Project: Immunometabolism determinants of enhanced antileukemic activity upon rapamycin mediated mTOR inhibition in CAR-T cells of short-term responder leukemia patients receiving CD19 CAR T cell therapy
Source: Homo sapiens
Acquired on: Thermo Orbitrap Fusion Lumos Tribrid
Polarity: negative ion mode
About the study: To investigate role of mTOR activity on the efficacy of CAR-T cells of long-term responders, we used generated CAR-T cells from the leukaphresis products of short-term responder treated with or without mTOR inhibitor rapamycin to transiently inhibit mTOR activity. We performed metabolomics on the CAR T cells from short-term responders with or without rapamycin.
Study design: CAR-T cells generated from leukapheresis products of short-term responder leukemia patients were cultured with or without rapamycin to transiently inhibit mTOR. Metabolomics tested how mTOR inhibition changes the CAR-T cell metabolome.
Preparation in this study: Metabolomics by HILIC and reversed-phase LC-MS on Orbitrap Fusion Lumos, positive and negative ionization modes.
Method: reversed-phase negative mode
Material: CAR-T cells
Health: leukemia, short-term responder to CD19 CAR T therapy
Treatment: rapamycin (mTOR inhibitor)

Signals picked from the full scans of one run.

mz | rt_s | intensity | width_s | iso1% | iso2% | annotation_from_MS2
308.8639 | 3 | 6.7e6 | 4 | 7 | 3 |
408.7889 | 3 | 4.6e6 | 3 | 11 | 9 |
628.7203 | 3 | 2.2e6 | 2 | 24 | 42 |
231.9318 | 3 | 1.3e6 | 25 | 9 | - |
321.8724 | 3 | 1.3e6 | 5 | 15 | 7 |
421.7973 | 3 | 8.8e5 | 4 | 16 | 14 |
406.7937 | 3 | 8.6e5 | 3 | 33 | - |
336.8589 | 4 | 3.3e7 | 5 | 10 | 8 |
190.9284 | 4 | 2.4e7 | 10 | - | - |
146.9386 | 4 | 1.5e7 | 10 | 2 | 1 |
482.7893 | 4 | 1.2e7 | 4 | 16 | 19 |
554.7189 | 4 | 7.6e6 | 4 | 18 | 20 |
334.8639 | 4 | 4.0e6 | 5 | - | - |
335.8625 | 4 | 3.3e6 | 5 | - | - |
102.9488 | 4 | 3.2e6 | 9 | 3 | - |
480.7941 | 4 | 2.3e6 | 4 | - | - |
700.6500 | 4 | 1.9e6 | 3 | 25 | 29 |
552.7239 | 4 | 1.9e6 | 4 | 58 | - |
481.7929 | 4 | 1.9e6 | 4 | - | - |
340.8355 | 4 | 1.5e6 | 6 | 10 | 5 |
188.9333 | 4 | 1.5e6 | 10 | - | - |
240.9109 | 4 | 1.3e6 | 4 | - | - |
386.8412 | 4 | 1.3e6 | 7 | 13 | 12 |
486.7659 | 4 | 1.1e6 | 5 | 15 | 19 |
189.9318 | 4 | 9.5e5 | 15 | - | - |
144.9434 | 4 | 9.2e5 | 10 | - | - |
622.7072 | 4 | 9.1e5 | 6 | 20 | 25 |
262.8582 | 4 | 8.9e5 | 4 | - | - |
340.8544 | 4 | 8.2e5 | 11 | 10 | 15 |
672.6548 | 4 | 8.0e5 | 3 | 25 | 27 |
306.8688 | 4 | 7.7e5 | 4 | - | - |
476.7764 | 5 | 1.3e6 | 7 | 17 | 15 |
123.9464 | 5 | 1.1e6 | 13 | - | - |
326.8302 | 8 | 1.2e6 | 12 | 11 | 30 |
453.7867 | 11 | 1.2e6 | 19 | 15 | - |
180.8997 | 11 | 9.2e5 | 19 | - | - |
307.8561 | 18 | 3.5e6 | 26 | - | - |
498.7841 | 18 | 1.0e6 | 26 | - | - |
225.8974 | 27 | 1.7e6 | 39 | 3 | 33 |
235.9260 | 31 | 1.2e7 | 45 | - | - |
145.9309 | 31 | 2.3e6 | 21 | - | - |
207.9311 | 35 | 3.4e6 | 44 | 3 | 2 |
145.9309 | 36 | 2.4e6 | 8 | - | - |
117.9286 | 36 | 1.1e6 | 43 | - | - |
239.9029 | 36 | 7.8e5 | 44 | - | - |
129.9364 | 39 | 9.0e5 | 31 | - | - |
145.9309 | 45 | 2.3e6 | 7 | - | - |
261.8508 | 45 | 1.4e6 | 37 | 14 | - |
173.9262 | 45 | 1.1e6 | 31 | - | - |
144.9235 | 45 | 9.8e5 | 33 | - | - |
352.8536 | 48 | 2.4e6 | 40 | - | - |
233.9309 | 48 | 7.7e5 | 45 | - | - |
116.9285 | 48 | 9.6e6 | 43 | - | - |
198.9364 | 50 | 1.1e6 | 54 | - | - |
158.9786 | 53 | 5.2e6 | 2 | - | - |
115.9208 | 54 | 1.1e6 | 29 | 6 | - |
158.9786 | 55 | 6.9e6 | 4 | 11 | 14 |
272.9589 | 55 | 2.8e6 | 4 | 28 | 26 |
275.9059 | 55 | 2.2e6 | 6 | 15 | 14 |
130.9836 | 55 | 1.1e6 | 6 | 13 | 14 |
174.9561 | 56 | 1.7e6 | 6 | 3 | - |
100.9336 | 56 | 7.6e5 | 29 | - | - |
226.9660 | 58 | 2.1e6 | 4 | 11 | 16 |
294.9535 | 58 | 1.5e6 | 3 | 16 | 13 |
362.9409 | 58 | 2.5e6 | 4 | 20 | 14 |
371.9009 | 58 | 1.9e6 | 4 | 8 | - |
430.9286 | 58 | 1.0e6 | 3 | 16 | - |
566.9031 | 58 | 1.0e6 | 3 | 25 | 17 |
498.9159 | 58 | 9.8e5 | 3 | 22 | 16 |
634.8911 | 58 | 8.3e5 | 3 | - | - |
365.8876 | 58 | 7.8e5 | 6 | - | - |
439.8888 | 59 | 1.9e6 | 4 | - | - |
507.8758 | 59 | 1.6e6 | 4 | 11 | - |
394.8908 | 59 | 1.2e6 | 4 | - | - |
643.8514 | 59 | 9.5e5 | 4 | 18 | - |
575.8634 | 59 | 9.2e5 | 4 | 16 | - |
711.8378 | 59 | 7.9e5 | 4 | 19 | - |
410.8607 | 59 | 7.7e5 | 4 | - | - |
342.8728 | 59 | 7.4e5 | 4 | - | - |
478.8480 | 59 | 7.2e5 | 4 | - | - |
793.3620 | 61 | 1.7e6 | 6 | - | - |
1166.7889 | 61 | 9.8e5 | 5 | - | - |
826.8541 | 62 | 5.7e6 | 5 | 15 | - |
1132.7973 | 62 | 1.8e6 | 5 | 21 | - |
963.3307 | 62 | 1.1e6 | 5 | - | - |
1200.7842 | 62 | 1.0e6 | 5 | - | - |
656.8857 | 63 | 3.3e7 | 7 | 11 | 4 |
724.8729 | 63 | 2.8e7 | 6 | 12 | 4 |
792.8601 | 63 | 2.1e7 | 6 | 13 | 3 |
860.8472 | 63 | 1.3e7 | 6 | 16 | 4 |
928.8348 | 63 | 8.2e6 | 6 | 15 | 4 |
758.8665 | 63 | 7.4e6 | 6 | 12 | - |
690.8793 | 63 | 6.7e6 | 6 | 12 | - |
996.8225 | 63 | 5.0e6 | 5 | 19 | - |
868.8343 | 63 | 4.9e6 | 6 | 26 | - |
902.8281 | 63 | 4.4e6 | 5 | 25 | - |
894.8413 | 63 | 4.3e6 | 5 | 14 | - |
1064.8099 | 63 | 3.0e6 | 5 | 21 | - |
962.8285 | 63 | 2.9e6 | 5 | 17 | - |
1004.8095 | 63 | 2.7e6 | 6 | 28 | - |
622.8919 | 63 | 2.7e6 | 6 | 11 | - |
725.3748 | 63 | 2.2e6 | 6 | 9 | - |
1030.8154 | 63 | 2.2e6 | 5 | 20 | - |
1072.7971 | 63 | 2.1e6 | 5 | 24 | - |
759.3683 | 63 | 2.1e6 | 6 | - | - |
827.3559 | 63 | 2.0e6 | 5 | - | - |
691.3810 | 63 | 1.8e6 | 6 | 44 | - |
1106.7906 | 63 | 1.7e6 | 6 | 27 | - |
861.3492 | 63 | 1.6e6 | 6 | 129 | - |
903.3297 | 63 | 1.6e6 | 5 | 69 | - |
869.3361 | 63 | 1.6e6 | 6 | 81 | - |
1098.8021 | 63 | 1.4e6 | 5 | - | - |
937.3238 | 63 | 1.4e6 | 5 | 69 | - |
895.3429 | 63 | 1.3e6 | 5 | - | - |
1174.7782 | 63 | 1.3e6 | 4 | 31 | - |
929.3366 | 63 | 1.3e6 | 5 | 90 | - |
657.3876 | 63 | 1.3e6 | 6 | - | - |
1268.7711 | 63 | 7.3e5 | 5 | - | - |
1070.1350 | 63 | 7.3e5 | 4 | - | - |
1073.2989 | 63 | 7.2e5 | 6 | 70 | - |
316.9480 | 63 | 4.8e7 | 8 | 6 | 2 |
452.9230 | 63 | 4.7e7 | 7 | 8 | 3 |
520.9102 | 63 | 4.5e7 | 7 | 9 | 4 |
588.8979 | 63 | 4.4e7 | 7 | 11 | 4 |
248.9605 | 63 | 4.3e7 | 8 | 5 | 2 |
384.9352 | 63 | 4.0e7 | 8 | 7 | 3 |
180.9731 | 63 | 1.0e7 | 8 | 4 | - |
876.8211 | 63 | 7.7e6 | 5 | 21 | 10 |
732.8600 | 63 | 7.2e6 | 6 | 18 | - |
766.8536 | 63 | 7.0e6 | 6 | 22 | - |
800.8472 | 63 | 6.8e6 | 6 | 21 | - |
834.8412 | 63 | 6.2e6 | 5 | 21 | - |
698.8665 | 63 | 6.1e6 | 6 | 15 | - |
944.8085 | 63 | 5.4e6 | 5 | 22 | 9 |
664.8729 | 63 | 4.1e6 | 6 | 20 | - |
936.8220 | 63 | 4.1e6 | 5 | 23 | - |
1012.7966 | 63 | 3.9e6 | 6 | 29 | 9 |
970.8158 | 63 | 3.7e6 | 5 | 23 | - |
1038.8032 | 63 | 2.8e6 | 5 | 23 | - |
978.8027 | 63 | 2.2e6 | 5 | 42 | - |
1148.7715 | 63 | 2.1e6 | 4 | 27 | - |
801.3488 | 63 | 1.9e6 | 6 | 73 | - |
630.8794 | 63 | 1.9e6 | 6 | - | - |
767.3552 | 63 | 1.9e6 | 6 | 83 | - |
733.3616 | 63 | 1.8e6 | 6 | 70 | - |
835.3428 | 63 | 1.8e6 | 5 | 73 | - |
1046.7896 | 63 | 1.8e6 | 4 | 39 | - |
699.3681 | 63 | 1.7e6 | 6 | 54 | - |
1140.7847 | 63 | 1.6e6 | 5 | 23 | - |
1005.3113 | 63 | 1.3e6 | 4 | - | - |
1216.7588 | 63 | 1.3e6 | 5 | 38 | - |
971.3172 | 63 | 1.2e6 | 5 | 72 | - |
1114.7771 | 63 | 1.1e6 | 5 | 53 | - |
1208.7716 | 63 | 1.0e6 | 5 | 31 | - |
1039.3052 | 63 | 9.4e5 | 5 | 69 | - |
997.3244 | 63 | 9.1e5 | 5 | 102 | - |
665.3748 | 63 | 8.8e5 | 6 | 93 | - |
1284.7466 | 63 | 8.4e5 | 5 | 55 | - |
1250.7523 | 63 | 8.2e5 | 4 | 56 | - |
911.3166 | 63 | 8.0e5 | 5 | 114 | - |
1182.7641 | 63 | 8.0e5 | 5 | 53 | - |
1352.7338 | 63 | 8.0e5 | 4 | 39 | - |
1107.2927 | 63 | 7.8e5 | 4 | - | - |
1120.7833 | 63 | 7.5e5 | 4 | - | - |
1013.2979 | 63 | 7.1e5 | 4 | 156 | - |
1103.4472 | 63 | 7.0e5 | 3 | - | - |
1052.7968 | 63 | 7.0e5 | 4 | - | - |
112.9856 | 64 | 4.8e7 | 6 | 2 | 1 |
672.8596 | 64 | 1.5e7 | 5 | 12 | 9 |
740.8469 | 64 | 1.3e7 | 6 | 17 | 10 |
808.8340 | 64 | 1.1e7 | 5 | 17 | 9 |
774.8404 | 64 | 3.8e6 | 4 | 27 | - |
842.8276 | 64 | 3.1e6 | 5 | 29 | - |
1080.7841 | 64 | 2.9e6 | 4 | 25 | 8 |
706.8533 | 64 | 2.9e6 | 4 | 26 | - |
910.8151 | 64 | 2.5e6 | 5 | 36 | - |
850.8150 | 64 | 1.3e6 | 4 | 38 | - |
314.9328 | 64 | 1.2e6 | 6 | - | - |
775.3421 | 64 | 1.1e6 | 4 | 96 | - |
1020.7837 | 64 | 1.0e6 | 4 | 38 | - |
877.3228 | 64 | 1.0e6 | 4 | 160 | - |
945.3105 | 64 | 9.5e5 | 4 | 125 | - |
809.3361 | 64 | 8.9e5 | 5 | 27 | - |
979.3044 | 64 | 8.1e5 | 4 | 113 | - |
1054.7777 | 64 | 8.1e5 | 4 | 58 | - |
1088.7713 | 64 | 7.5e5 | 4 | - | - |
604.8721 | 64 | 1.6e7 | 6 | 11 | 10 |
536.8841 | 64 | 1.5e7 | 6 | 10 | 9 |
468.8968 | 64 | 1.2e7 | 6 | 8 | 8 |
400.9095 | 64 | 7.0e6 | 6 | 7 | 6 |
332.9220 | 64 | 5.0e6 | 5 | 5 | 6 |
756.8205 | 64 | 3.5e6 | 4 | 13 | 17 |
688.8333 | 64 | 3.3e6 | 4 | 12 | 15 |
620.8460 | 64 | 2.9e6 | 4 | 13 | 18 |
824.8081 | 64 | 2.9e6 | 4 | 14 | 19 |
552.8583 | 64 | 2.5e6 | 4 | - | - |
264.9343 | 64 | 2.2e6 | 4 | - | - |
892.7953 | 64 | 2.1e6 | 5 | 25 | 14 |
484.8708 | 64 | 1.7e6 | 4 | - | - |
960.7828 | 64 | 1.6e6 | 4 | 22 | - |
952.7957 | 64 | 1.4e6 | 4 | 32 | - |
782.8281 | 64 | 1.4e6 | 4 | 36 | - |
816.8215 | 64 | 1.4e6 | 4 | 37 | - |
918.8024 | 64 | 1.4e6 | 4 | 38 | - |
748.8337 | 64 | 1.4e6 | 4 | 29 | - |
714.8410 | 64 | 1.4e6 | 4 | 27 | - |
884.8084 | 64 | 1.3e6 | 4 | 36 | - |
986.7902 | 64 | 1.2e6 | 4 | 37 | - |
1028.7707 | 64 | 9.6e5 | 4 | - | - |
843.3293 | 64 | 9.5e5 | 5 | 95 | - |
741.3486 | 64 | 9.1e5 | 4 | - | - |
1096.7585 | 64 | 8.2e5 | 4 | - | - |
128.9596 | 64 | 8.2e5 | 4 | - | - |
638.8661 | 64 | 7.7e5 | 4 | - | - |
416.8837 | 64 | 7.4e5 | 4 | - | - |
896.8937 | 65 | 1.1e6 | 3 | - | - |
794.9126 | 65 | 9.4e5 | 3 | - | - |
828.9066 | 65 | 9.1e5 | 3 | - | - |
854.9130 | 65 | 7.7e5 | 3 | - | - |
1032.8694 | 65 | 7.6e5 | 3 | - | - |
836.8929 | 65 | 7.5e5 | 3 | - | - |
752.9322 | 65 | 7.4e5 | 3 | - | - |
820.9196 | 65 | 7.0e5 | 3 | - | - |
645.0166 | 66 | 6.4e6 | 3 | 17 | 7 |
713.0037 | 66 | 5.4e6 | 3 | 17 | 7 |
780.9910 | 66 | 4.7e6 | 3 | 18 | - |
848.9780 | 66 | 3.2e6 | 3 | 20 | - |
796.9650 | 66 | 2.3e6 | 3 | 23 | - |
728.9777 | 66 | 2.3e6 | 3 | - | - |
660.9906 | 66 | 2.1e6 | 3 | 22 | - |
916.9656 | 66 | 2.1e6 | 3 | 20 | - |
593.0028 | 66 | 1.8e6 | 3 | 15 | 13 |
864.9521 | 66 | 1.8e6 | 3 | 23 | - |
932.9396 | 66 | 1.6e6 | 3 | - | - |
984.9533 | 66 | 1.3e6 | 3 | - | - |
1000.9270 | 66 | 1.1e6 | 3 | 28 | - |
1052.9401 | 66 | 8.4e5 | 3 | - | - |
1068.9144 | 66 | 8.4e5 | 3 | - | - |
441.0539 | 66 | 9.7e6 | 4 | 13 | 4 |
509.0410 | 66 | 9.0e6 | 3 | 15 | 5 |
373.0662 | 66 | 8.3e6 | 4 | 12 | 3 |
577.0286 | 66 | 7.0e6 | 3 | 15 | 6 |
525.0150 | 66 | 1.8e6 | 3 | 13 | - |
769.1218 | 66 | 1.3e6 | 3 | - | - |
457.0279 | 66 | 1.1e6 | 4 | - | - |
837.1090 | 66 | 1.0e6 | 3 | - | - |
905.0959 | 66 | 9.3e5 | 3 | - | - |
973.0836 | 66 | 8.8e5 | 3 | - | - |
237.0914 | 67 | 5.2e7 | 4 | 8 | 4 | C8H18N2O4S [M-H]-
305.0790 | 67 | 2.2e7 | 4 | 10 | 4 | C8H18N2O4S [M-H+HCOONa]-
565.1595 | 67 | 2.0e6 | 2 | 17 | - |
633.1475 | 67 | 2.0e6 | 2 | 23 | 12 |
701.1347 | 67 | 1.7e6 | 3 | 24 | - |
395.9571 | 67 | 9.9e5 | 3 | - | - |
463.9445 | 67 | 8.1e5 | 3 | - | - |
497.1721 | 68 | 4.9e6 | 3 | 20 | 8 |
327.9698 | 68 | 1.1e6 | 4 | - | - |
520.0627 | 68 | 1.1e6 | 3 | 19 | - |
452.0757 | 68 | 1.0e6 | 3 | 11 | 9 |
475.1903 | 68 | 9.6e5 | 3 | 21 | - |
131.0462 | 68 | 9.3e5 | 4 | - | - |
207.9992 | 68 | 9.0e5 | 4 | - | - |
588.0506 | 68 | 8.2e5 | 2 | - | - |
384.0879 | 68 | 5.1e6 | 3 | 11 | 8 |
191.9948 | 68 | 3.7e6 | 4 | - | - |
213.0492 | 68 | 1.7e6 | 4 | - | - |
362.1062 | 68 | 1.4e6 | 3 | 9 | 19 |
405.1427 | 68 | 9.9e5 | 3 | 11 | - |
337.0167 | 68 | 7.6e5 | 3 | 14 | - |
259.9821 | 68 | 7.1e5 | 3 | - | - |
225.0616 | 69 | 1.5e7 | 4 | 8 | 2 | C7H13O8-
145.0619 | 69 | 5.2e6 | 4 | 5 | - |
140.0118 | 69 | 2.2e6 | 4 | - | - |
406.1266 | 69 | 1.8e6 | 4 | 14 | - |
428.1086 | 69 | 1.4e6 | 3 | 14 | - |
277.9729 | 69 | 7.8e5 | 4 | - | - |
124.0074 | 69 | 2.7e7 | 4 | 2 | 5 | C2H7NO3S [M-H]-
179.0561 | 69 | 4.4e6 | 4 | 7 | - |
132.0302 | 69 | 3.0e6 | 4 | 4 | - | C4H7NO4 [M-H]-
236.0154 | 69 | 2.6e6 | 4 | - | - |
168.0278 | 69 | 2.4e6 | 3 | - | - |
293.0426 | 69 | 2.2e6 | 2 | - | - |
271.0039 | 69 | 2.1e6 | 3 | 4 | 10 |
214.0333 | 69 | 1.9e6 | 3 | - | - |
214.0485 | 69 | 1.9e6 | 4 | 6 | - |
228.0642 | 69 | 1.8e6 | 3 | 5 | - |
315.0246 | 69 | 1.6e6 | 3 | - | - |
315.0810 | 69 | 1.3e6 | 2 | - | - |
337.0630 | 69 | 1.0e6 | 2 | - | - |
304.0029 | 69 | 1.0e6 | 4 | - | - |
359.0450 | 69 | 8.0e5 | 2 | 29 | 21 |
146.0459 | 70 | 2.1e7 | 4 | 5 | 1 | C5H9NO4 [M-H]-
302.1011 | 70 | 3.2e6 | 2 | 9 | - |
128.0353 | 70 | 2.1e6 | 4 | 5 | - |
168.0431 | 70 | 1.4e6 | 4 | - | - |
181.0718 | 70 | 1.3e6 | 2 | - | - |
115.9207 | 70 | 7.6e5 | 7 | - | - |
381.1101 | 70 | 7.0e5 | 3 | - | - |
116.9285 | 71 | 8.5e6 | 5 | - | - |
164.9571 | 71 | 4.5e6 | 2 | - | - |
286.0602 | 71 | 4.0e6 | 4 | 9 | 5 | C8H16NO8S-
243.9662 | 71 | 3.3e6 | 2 | - | - |
266.0047 | 71 | 3.0e6 | 2 | 7 | - |
242.0800 | 71 | 2.5e6 | 5 | 7 | - |
357.0505 | 71 | 1.6e6 | 3 | - | - |
287.9867 | 71 | 1.5e6 | 2 | - | - |
363.9253 | 71 | 1.2e6 | 2 | - | - |
385.9636 | 71 | 1.2e6 | 2 | - | - |
117.9287 | 71 | 9.8e5 | 5 | - | - |
215.0328 | 71 | 5.4e6 | 3 | 6 | 34 |
354.0727 | 71 | 4.7e6 | 3 | 8 | 2 |
277.0330 | 71 | 2.0e6 | 2 | - | - |
335.0687 | 71 | 1.5e6 | 2 | 7 | - |
221.9843 | 71 | 1.5e6 | 2 | - | - |
244.0228 | 71 | 1.3e6 | 2 | - | - |
280.0356 | 71 | 9.5e5 | 2 | - | - |
341.9433 | 71 | 8.5e5 | 2 | - | - |
576.8052 | 71 | 7.9e5 | 2 | - | - |
406.0196 | 71 | 7.1e5 | 2 | - | - |
216.9285 | 72 | 1.3e7 | 4 | - | - |
314.9058 | 72 | 1.2e7 | 3 | - | - |
412.8828 | 72 | 7.9e6 | 3 | - | - |
196.8949 | 72 | 7.1e6 | 2 | - | - |
336.8877 | 72 | 5.3e6 | 3 | - | - |
198.9178 | 72 | 5.1e6 | 3 | - | - |
434.8647 | 72 | 4.2e6 | 2 | - | - |
532.8415 | 72 | 3.0e6 | 2 | - | - |
456.8467 | 72 | 1.9e6 | 2 | - | - |
510.8596 | 72 | 1.7e6 | 3 | - | - |
554.8232 | 72 | 1.6e6 | 2 | - | - |
630.8190 | 72 | 1.6e6 | 2 | - | - |
259.0226 | 72 | 1.3e6 | 5 | 7 | - |
652.8009 | 72 | 1.2e6 | 2 | - | - |
452.0500 | 72 | 1.1e6 | 3 | - | - |
274.8873 | 72 | 1.1e6 | 4 | - | - |
318.8771 | 72 | 1.0e6 | 3 | - | - |
292.0727 | 72 | 1.0e6 | 4 | 9 | 30 |
158.9255 | 72 | 1.0e6 | 4 | - | - |
443.8124 | 72 | 9.0e5 | 3 | 37 | - |
572.0086 | 72 | 7.3e5 | 2 | - | - |
197.8949 | 72 | 7.3e5 | 2 | - | - |
550.0268 | 72 | 7.1e5 | 2 | - | - |
194.9468 | 72 | 4.5e7 | 4 | 0 | 2 |
176.9361 | 72 | 2.6e7 | 4 | - | - |
292.9238 | 72 | 7.9e6 | 4 | - | - |
154.9285 | 72 | 6.0e6 | 7 | - | - |
381.8120 | 72 | 2.1e6 | 4 | - | - |
156.9255 | 72 | 2.0e6 | 7 | - | - |
319.8120 | 72 | 1.5e6 | 7 | - | - |
390.9009 | 72 | 1.2e6 | 3 | - | - |
132.9466 | 73 | 1.1e7 | 5 | - | - |
134.9430 | 73 | 3.9e6 | 5 | - | - |
321.8090 | 73 | 8.8e5 | 7 | - | - |
134.8950 | 74 | 2.8e7 | 9 | - | - |
136.8919 | 74 | 9.7e6 | 9 | - | - |
135.8949 | 74 | 3.2e6 | 9 | 8 | 33 |
132.9007 | 74 | 1.4e6 | 9 | - | - |
171.0068 | 74 | 1.3e6 | 9 | 3 | - |
233.8352 | 74 | 1.0e6 | 4 | - | - |
235.8323 | 74 | 7.1e5 | 4 | - | - |
162.8393 | 74 | 1.4e6 | 4 | - | - |
160.8423 | 75 | 2.0e6 | 5 | - | - |
153.8690 | 76 | 4.7e6 | 10 | - | - |
155.8661 | 76 | 3.2e6 | 10 | - | - |
174.8401 | 76 | 2.7e6 | 9 | - | - |
172.8430 | 76 | 2.6e6 | 10 | - | - |
259.8086 | 76 | 2.2e6 | 8 | 2 | 35 |
257.8118 | 76 | 2.2e6 | 9 | - | - |
221.8350 | 76 | 1.8e6 | 15 | 2 | 63 |
209.8088 | 76 | 1.4e6 | 7 | - | - |
207.8118 | 76 | 1.1e6 | 7 | - | - |
176.8372 | 76 | 9.4e5 | 10 | - | - |
211.8059 | 76 | 7.5e5 | 7 | - | - |
209.8341 | 78 | 1.2e6 | 17 | - | - |
157.8633 | 78 | 7.9e5 | 14 | - | - |
205.8400 | 79 | 3.8e6 | 17 | - | - |
207.8370 | 79 | 3.6e6 | 17 | - | - |
179.8424 | 79 | 1.1e6 | 9 | - | - |
177.8454 | 80 | 1.1e6 | 9 | - | - |
164.8368 | 80 | 7.6e5 | 11 | - | - |
322.0458 | 80 | 9.2e5 | 5 | 12 | - |
197.8083 | 81 | 6.6e7 | 9 | - | - |
195.8121 | 81 | 5.3e7 | 9 | - | - |
199.8049 | 81 | 3.2e7 | 10 | 2 | 23 |
193.8169 | 81 | 3.1e6 | 9 | - | - |
160.8427 | 81 | 3.1e6 | 9 | - | - |
162.8397 | 81 | 2.7e6 | 10 | 4 | 16 |
198.8084 | 81 | 1.4e6 | 10 | 13 | 49 |
196.8122 | 81 | 1.1e6 | 9 | - | - |
225.8976 | 89 | 1.6e6 | 9 | 3 | 33 |
241.8923 | 90 | 8.2e5 | 8 | - | - |
215.8688 | 91 | 1.7e6 | 14 | 1 | 62 |
134.8947 | 93 | 1.1e6 | 9 | - | - |
284.9635 | 93 | 8.0e5 | 5 | 6 | 98 |
348.1681 | 94 | 2.3e6 | 4 | 14 | 3 |
394.1735 | 94 | 1.2e6 | 4 | 13 | 3 |
473.2973 | 94 | 7.3e5 | 3 | 18 | - |
278.0599 | 94 | 7.2e5 | 5 | 8 | 7 |
269.0443 | 95 | 8.9e5 | 6 | - | - |
270.0520 | 95 | 8.6e5 | 5 | 8 | 24 |
